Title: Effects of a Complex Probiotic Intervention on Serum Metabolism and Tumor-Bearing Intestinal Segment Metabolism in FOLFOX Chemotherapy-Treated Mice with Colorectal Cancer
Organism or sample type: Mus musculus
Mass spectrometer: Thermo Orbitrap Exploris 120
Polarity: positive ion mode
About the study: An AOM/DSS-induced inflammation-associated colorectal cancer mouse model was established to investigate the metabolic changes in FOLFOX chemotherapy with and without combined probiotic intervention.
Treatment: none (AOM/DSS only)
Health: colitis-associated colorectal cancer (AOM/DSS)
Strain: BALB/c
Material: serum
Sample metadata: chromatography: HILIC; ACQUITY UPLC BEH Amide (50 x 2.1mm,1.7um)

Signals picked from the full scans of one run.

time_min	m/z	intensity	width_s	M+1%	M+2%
0.53	92.733	1.5e6	3	-	-
0.53	904.715	1.4e6	3	-	-
0.53	140.002	5.8e5	9	-	-
0.53	742.537	5.0e5	2	-	-
0.53	85.076	4.3e5	3	-	-
0.53	149.071	4.1e5	9	-	-
0.54	153.066	2.9e6	3	-	-
0.54	894.693	2.3e6	3	58	-
0.54	90.957	2.1e6	3	-	-
0.54	145.097	1.2e6	3	-	-
0.54	840.588	7.5e5	3	-	-
0.55	866.660	2.9e6	3	-	-
0.55	88.290	2.5e6	3	-	-
0.55	92.957	1.8e6	3	-	-
0.55	870.693	1.1e6	4	-	-
0.55	178.071	6.1e5	3	-	-
0.56	520.332	1.7e6	6	-	-
0.56	764.559	1.7e6	2	66	-
0.56	87.176	1.6e6	6	-	-
0.56	828.686	1.5e6	3	52	-
0.56	91.176	1.3e6	3	-	-
0.56	88.066	1.2e6	3	-	-
0.56	202.652	1.1e6	3	-	-
0.56	744.628	1.1e6	3	-	-
0.56	847.598	8.9e5	3	-	-
0.58	818.562	2.3e6	3	-	-
0.58	88.510	2.1e6	3	-	-
0.58	802.668	1.7e6	4	-	-
0.58	801.656	8.8e5	4	-	-
0.58	201.644	8.4e5	3	-	-
0.59	90.403	2.3e6	3	-	-
0.59	774.638	1.8e6	5	55	-
0.59	88.958	1.6e6	3	-	-
0.59	195.644	1.0e6	3	-	-
0.60	87.736	2.2e6	6	-	-
0.60	740.559	1.1e6	5	-	-
0.60	86.840	8.3e5	5	-	-
0.60	86.067	7.1e5	4	-	-
0.61	85.843	2.9e6	4	-	-
0.61	86.728	1.7e6	4	-	-
0.61	828.612	1.3e6	4	-	-
0.61	85.955	1.3e6	4	-	-
0.61	302.305	1.3e6	5	-	-
0.61	743.544	1.2e6	4	-	-
0.61	193.098	9.1e5	3	-	-
0.61	196.652	9.0e5	4	-	-
0.61	564.360	8.5e5	8	-	-
0.61	82.957	6.8e5	3	-	-
0.62	728.561	2.8e6	6	51	-
0.62	84.062	2.1e6	3	-	-
0.62	189.645	2.0e6	3	-	-
0.62	754.537	1.7e6	4	-	-
0.62	771.065	1.5e6	5	-	-
0.62	189.767	1.2e6	3	-	-
0.62	190.148	8.8e5	3	-	-
0.62	88.503	8.6e5	6	-	-
0.62	82.729	8.3e5	4	-	-
0.62	608.388	7.4e5	3	-	-
0.63	718.574	3.0e6	7	44	-
0.63	700.526	1.5e6	5	-	-
0.63	81.395	1.1e6	3	-	-
0.63	777.614	7.7e5	5	-	-
0.63	81.842	6.9e5	4	-	-
0.64	74.060	4.0e5	3	-	-
0.65	398.761	1.7e6	3	36	-
0.65	702.538	1.5e6	7	-	-
0.66	266.186	2.0e6	4	-	-
0.66	718.538	1.1e6	5	44	-
0.66	716.524	9.4e5	3	54	-
0.66	428.777	8.0e5	3	-	-
0.66	1162.856	6.3e5	3	-	-
0.66	1150.346	5.7e5	3	99	-
0.66	800.655	3.7e5	6	-	-
0.66	132.048	2.8e5	3	-	-
0.68	150.058	2.7e6	4	9	-
0.68	836.548	1.7e6	3	44	-
0.68	529.529	1.2e6	3	37	-
0.68	780.588	1.1e6	7	-	-
0.68	573.555	1.0e6	3	33	-
0.68	88.076	8.9e5	4	-	-
0.68	83.060	7.0e5	43	-	-
0.68	90.091	6.6e5	45	-	-
0.68	840.651	6.3e5	4	-	-
0.68	705.586	4.4e5	3	-	-
0.68	258.279	3.5e5	3	-	-
0.68	689.561	3.5e5	4	-	-
0.68	236.164	2.2e5	7	-	-
0.68	78.175	2.1e5	4	-	-
0.69	102.128	2.6e6	39	-	-
0.69	169.076	2.0e6	32	11	-
0.69	772.530	1.3e6	7	41	-
0.69	826.598	1.3e6	5	52	-
0.69	822.602	9.0e5	6	51	-
0.69	822.544	8.7e5	7	-	-
0.69	838.558	7.4e5	4	46	-
0.69	617.584	6.6e5	3	-	-
0.69	99.092	5.3e5	27	-	-
0.69	864.572	3.9e5	3	-	-
0.69	782.056	3.4e5	3	-	-
0.69	824.654	3.4e5	5	-	-
0.69	627.534	3.0e5	23	-	-
0.69	789.543	2.8e5	4	-	-
0.69	802.671	2.7e5	5	-	-
0.69	111.092	2.5e5	14	-	-
0.69	212.118	2.4e5	3	-	-
0.69	342.337	2.1e5	6	-	-
0.69	208.154	2.0e5	5	-	-
0.69	288.253	2.0e5	12	-	-
0.70	172.087	6.1e5	26	-	-
0.70	866.623	5.6e5	5	-	-
0.70	429.373	5.3e5	5	-	-
0.70	116.071	4.9e5	7	-	-
0.70	844.528	4.1e5	9	-	-
0.70	870.655	2.9e5	4	48	-
0.70	97.076	2.4e5	39	-	-
0.70	345.134	1.9e5	22	-	-
0.70	90.410	1.8e5	11	-	-
0.70	801.580	1.8e5	5	-	-
0.70	447.347	1.5e5	7	-	-
0.71	274.274	1.2e6	6	15	-
0.71	99.055	7.9e5	11	-	-
0.71	171.149	6.9e5	62	-	-
0.71	842.624	5.8e5	6	61	-
0.71	902.577	5.5e5	25	53	-
0.71	146.060	4.6e5	28	-	-
0.71	279.083	4.5e5	5	-	-
0.71	242.284	3.8e5	5	-	-
0.71	174.079	3.6e5	20	-	-
0.71	881.504	2.6e5	13	-	-
0.71	501.303	1.8e5	7	-	-
0.71	171.055	1.6e5	13	-	-
0.71	805.593	1.6e5	5	-	-
0.72	86.096	1.3e6	8	-	-
0.72	122.081	6.4e5	33	-	-
0.72	388.254	6.4e5	39	22	-
0.72	848.558	6.1e5	7	52	-
0.72	177.066	5.3e5	29	-	-
0.72	795.570	5.0e5	9	-	-
0.72	244.263	4.8e5	4	-	-
0.72	113.071	4.6e5	6	-	-
0.72	252.159	3.4e5	9	-	-
0.72	143.034	3.3e5	15	-	-
0.72	828.553	2.9e5	10	58	-
0.72	205.118	2.8e5	3	-	-
0.72	104.107	2.7e5	7	-	-
0.72	101.071	2.0e5	33	-	-
0.72	144.102	1.6e5	21	-	-
0.72	848.653	1.6e5	5	-	-
0.73	108.056	1.3e6	28	-	-
0.73	175.087	1.3e6	27	-	-
0.73	802.592	1.1e6	9	52	-
0.73	272.186	9.3e5	13	-	-
0.73	286.101	5.1e5	10	-	-
0.73	171.092	5.0e5	19	-	-
0.73	149.071	4.6e5	21	-	-
0.73	246.133	4.4e5	7	-	-
0.73	85.076	4.3e5	29	-	-
0.73	148.060	4.2e5	30	-	-
0.73	130.065	4.0e5	33	-	-
0.73	411.322	3.2e5	15	-	-
0.73	219.076	2.8e5	18	-	-
0.73	234.149	2.7e5	5	-	-
0.73	135.044	2.6e5	27	-	-
0.73	793.554	2.5e5	7	-	-
0.73	191.023	2.5e5	4	-	-
0.73	242.113	2.5e5	5	-	-
0.73	180.175	2.3e5	4	-	-
0.73	784.502	2.3e5	15	53	-
0.73	130.050	2.0e5	27	-	-
0.73	544.340	1.8e5	17	-	-
0.73	309.124	1.7e5	25	-	-
0.73	464.283	1.4e5	13	-	-
0.73	920.587	1.3e5	24	-	-
0.74	230.248	3.0e6	5	14	-
0.74	218.092	2.9e6	25	-	-
0.74	226.180	1.4e6	4	13	-
0.74	244.191	1.4e6	4	-	-
0.74	178.071	9.9e5	31	-	-
0.74	158.060	8.5e5	30	-	-
0.74	300.290	5.8e5	5	-	-
0.74	140.082	3.9e5	5	-	-
0.74	266.173	3.6e5	3	-	-
0.74	307.108	3.5e5	31	-	-
0.74	524.371	3.2e5	23	-	-
0.74	511.303	3.0e5	17	-	-
0.74	81.045	2.9e5	31	-	-
0.74	198.185	2.7e5	3	-	-
0.74	208.133	2.6e5	7	-	-
0.74	805.616	2.4e5	9	-	-
0.74	475.283	1.8e5	11	-	-
0.74	162.055	1.8e5	15	-	-
0.74	167.074	1.4e5	5	-	-
0.74	801.684	1.3e5	6	-	-
0.74	96.044	1.3e5	29	-	-
0.75	125.071	8.8e5	35	-	-
0.75	191.082	6.3e5	29	-	-
0.75	130.086	6.0e5	10	-	-
0.75	170.071	5.3e5	30	-	-
0.75	207.076	5.0e5	17	-	-
0.75	167.093	4.0e5	5	-	-
0.75	306.124	3.9e5	31	-	-
0.75	122.071	3.6e5	29	-	-
0.75	137.071	3.1e5	25	-	-
0.75	147.055	2.9e5	28	-	-
0.75	154.053	2.6e5	4	-	-
0.75	584.473	2.0e5	47	-	-
0.75	493.293	1.9e5	18	-	-
0.75	228.196	1.7e5	27	-	-
0.75	251.077	1.6e5	3	-	-
0.75	559.472	9.4e4	4	-	-
0.76	111.055	2.3e6	35	7	-
0.76	770.483	5.5e5	16	42	-
0.76	140.118	4.6e5	33	-	-
0.76	758.641	4.3e5	5	-	-
0.76	167.082	4.0e5	27	-	-
0.76	500.305	3.8e5	12	-	-
0.76	189.066	2.9e5	31	-	-
0.76	118.086	2.6e5	31	-	-
0.76	188.082	2.5e5	31	-	-
0.76	161.044	2.2e5	18	-	-
0.76	865.528	2.0e5	11	44	-
0.76	517.331	2.0e5	11	-	-
0.76	390.156	2.0e5	24	-	-
0.76	909.534	1.9e5	12	-	-
0.76	409.307	1.9e5	15	-	-
0.76	279.093	1.4e5	41	-	-
0.76	882.507	1.4e5	11	-	-
0.76	153.058	1.3e5	5	-	-
0.76	482.294	1.1e5	5	-	-
0.76	472.218	1.1e5	6	-	-
0.77	509.288	3.7e5	18	29	-
0.77	84.044	3.1e5	31	-	-
0.77	181.097	2.8e5	5	-	-
0.77	344.316	2.0e5	3	-	-
0.77	141.102	1.4e5	14	-	-
0.77	577.482	1.4e5	8	-	-
0.77	320.103	1.4e5	28	-	-
0.77	211.119	1.2e5	3	-	-
0.77	810.519	1.1e5	14	-	-
0.77	228.123	1.0e5	3	-	-
0.77	522.286	9.6e4	8	-	-
0.77	206.093	8.9e4	23	-	-
0.79	245.095	2.7e5	5	-	-
0.79	166.050	2.0e5	9	-	-
0.79	893.561	1.1e5	11	-	-
0.79	413.337	1.0e5	4	-	-
0.80	186.222	9.9e5	76	-	-
0.80	221.092	4.8e5	7	-	-
0.80	282.120	2.7e5	5	-	-
0.80	242.175	1.6e5	6	-	-
0.80	176.071	1.5e5	8	-	-
0.80	312.217	1.2e5	11	-	-
0.81	776.580	1.7e6	11	42	-
0.81	192.048	7.8e5	5	-	-
0.81	774.564	7.4e5	11	45	-
0.81	209.074	3.9e5	5	-	-
0.81	339.214	3.1e5	5	-	-
0.81	204.065	3.0e5	4	-	-
0.81	139.050	2.9e5	5	-	-
0.81	186.066	2.4e5	30	-	-
0.81	291.113	1.9e5	31	-	-
0.81	92.037	1.8e5	59	-	-
0.81	157.076	1.8e5	33	-	-
0.81	355.188	1.5e5	5	-	-
0.81	72.044	1.3e5	26	-	-
0.81	232.118	1.2e5	4	-	-
0.81	561.488	1.1e5	6	-	-
0.81	343.119	9.9e4	11	-	-
0.81	493.389	9.9e4	5	-	-
0.81	423.276	8.8e4	5	-	-
0.82	430.390	5.5e5	5	30	-
0.82	146.980	4.7e5	27	-	-
0.82	308.139	3.0e5	6	-	-
0.82	767.541	2.6e5	13	-	-
0.82	331.190	1.9e5	6	-	-
0.82	199.180	1.8e5	44	-	-
0.82	820.642	1.5e5	9	-	-
0.82	400.306	1.1e5	3	-	-
0.82	791.564	1.0e5	13	-	-
0.82	294.169	1.0e5	4	-	-
0.82	311.013	9.9e4	3	-	-
0.82	525.375	7.5e4	7	-	-
0.83	416.301	1.8e5	4	-	-
0.83	175.050	1.5e5	31	-	-
0.83	501.394	1.1e5	4	-	-
0.83	230.092	9.9e4	18	-	-
0.84	519.405	3.5e5	3	-	-
0.84	372.274	2.2e5	6	-	-
0.84	319.227	1.8e5	7	-	-
0.84	188.201	1.5e5	6	-	-
0.84	227.994	1.5e5	13	-	-
0.84	142.061	1.4e5	4	-	-
0.84	536.431	1.1e5	6	-	-
0.84	428.373	1.1e5	3	-	-
0.84	541.387	9.8e4	3	-	-
0.84	477.394	9.3e4	3	-	-
0.84	628.195	8.6e4	5	-	-
0.84	517.389	7.7e4	3	-	-
0.85	175.083	1.1e6	5	-	-
0.85	237.149	4.5e5	5	-	-
0.85	110.071	2.2e5	35	-	-
0.85	85.040	1.6e5	5	-	-
0.85	377.230	1.5e5	11	-	-
0.85	301.216	1.5e5	5	-	-
0.85	209.023	1.5e5	12	-	-
0.85	289.183	1.3e5	11	-	-
0.85	579.499	1.2e5	6	-	-
0.85	127.087	8.3e4	21	-	-
0.86	197.065	1.1e6	5	-	-
0.86	103.050	4.6e5	5	-	-
0.86	180.088	2.4e5	5	-	-
0.86	202.217	1.6e5	7	-	-
0.86	235.119	1.4e5	5	-	-
0.86	322.119	1.3e5	27	-	-
0.86	148.961	9.0e4	7	-	-
0.86	539.430	7.2e4	3	-	-
0.86	467.374	7.0e4	3	-	-
0.87	402.358	1.1e6	5	24	-
0.87	144.982	1.0e6	27	-	-
0.87	213.038	2.7e5	5	-	-
0.87	115.050	1.7e5	5	-	-
0.87	132.987	1.4e5	10	-	-
0.87	438.379	1.3e5	49	-	-
0.89	772.495	1.6e5	15	-	-
0.89	279.232	1.1e5	9	-	-
0.89	678.470	7.8e4	4	-	-
0.89	167.997	6.8e4	3	-	-
0.90	213.059	7.6e5	5	-	-
0.90	293.113	2.5e5	3	-	-
0.90	191.077	2.3e5	5	-	-
0.90	239.164	2.1e5	5	-	-
0.90	751.570	1.7e5	13	-	-
0.90	311.183	1.6e5	3	-	-
0.90	143.082	1.2e5	15	-	-
0.90	531.309	1.1e5	17	-	-
0.90	148.072	1.1e5	4	-	-
0.90	88.039	1.1e5	5	-	-
0.90	856.582	8.4e4	6	-	-
0.90	814.536	8.2e4	3	-	-
0.90	850.570	7.7e4	10	-	-
0.91	229.033	3.2e5	5	-	-
0.91	393.225	3.0e5	11	-	-
0.91	154.098	2.4e5	7	-	-
0.91	772.531	1.4e5	5	-	-
0.91	288.113	9.4e4	19	-	-
0.91	353.232	9.2e4	24	-	-
0.91	139.988	7.5e4	16	-	-
0.92	103.039	2.2e5	31	-	-
0.92	98.071	1.5e5	41	-	-
0.92	357.279	1.5e5	3	-	-
0.92	326.081	9.5e4	7	-	-
0.92	791.413	8.3e4	5	-	-
0.92	388.141	6.9e4	10	-	-
0.93	145.076	1.3e6	5	-	-
0.93	137.046	7.5e5	6	-	-
0.93	441.049	5.3e5	5	-	-
0.93	300.253	5.1e5	5	17	-
0.93	750.565	3.0e5	16	-	-
0.93	329.140	2.8e5	25	26	-
0.93	258.984	2.8e5	7	-	-
0.93	491.277	2.5e5	18	29	-
0.93	472.997	2.2e5	5	-	-
0.93	533.287	1.3e5	16	-	-
0.93	596.416	1.3e5	16	-	-
0.93	827.566	1.2e5	15	-	-
0.93	114.055	1.1e5	27	-	-
0.93	473.267	9.4e4	13	-	-
0.93	494.979	8.5e4	3	-	-
0.93	547.244	8.4e4	7	-	-
0.93	775.441	8.3e4	7	-	-
0.93	121.966	7.7e4	18	-	-
0.93	872.560	7.6e4	7	-	-
0.93	361.129	7.3e4	17	-	-
0.93	323.183	7.3e4	3	-	-
0.93	923.505	7.1e4	13	-	-
0.93	185.071	6.1e4	7	-	-
0.94	120.066	1.1e6	29	-	-
0.94	457.023	7.6e5	7	15	-
0.94	130.159	7.5e5	5	-	-
0.94	222.058	4.7e5	7	-	-
0.94	220.108	4.0e5	39	-	-
0.94	274.958	2.2e5	7	-	-
0.94	97.040	2.1e5	30	-	-
0.94	385.306	2.0e5	21	-	-
0.94	139.042	1.4e5	9	-	-
0.94	347.150	1.3e5	7	-	-
0.94	601.278	1.2e5	17	-	-
0.94	89.071	1.1e5	25	-	-
0.94	636.315	1.0e5	17	-	-
0.94	238.155	8.1e4	15	-	-
0.94	355.246	8.1e4	3	-	-
0.94	549.260	7.1e4	5	-	-
0.94	395.135	7.1e4	15	-	-
0.94	276.196	6.4e4	4	-	-
0.94	122.060	5.7e4	5	-	-
0.95	289.064	2.7e5	14	-	-
0.95	270.113	2.0e5	29	-	-
0.95	174.066	1.4e5	34	-	-
0.95	531.270	1.3e5	16	-	-
0.95	243.010	1.0e5	6	-	-
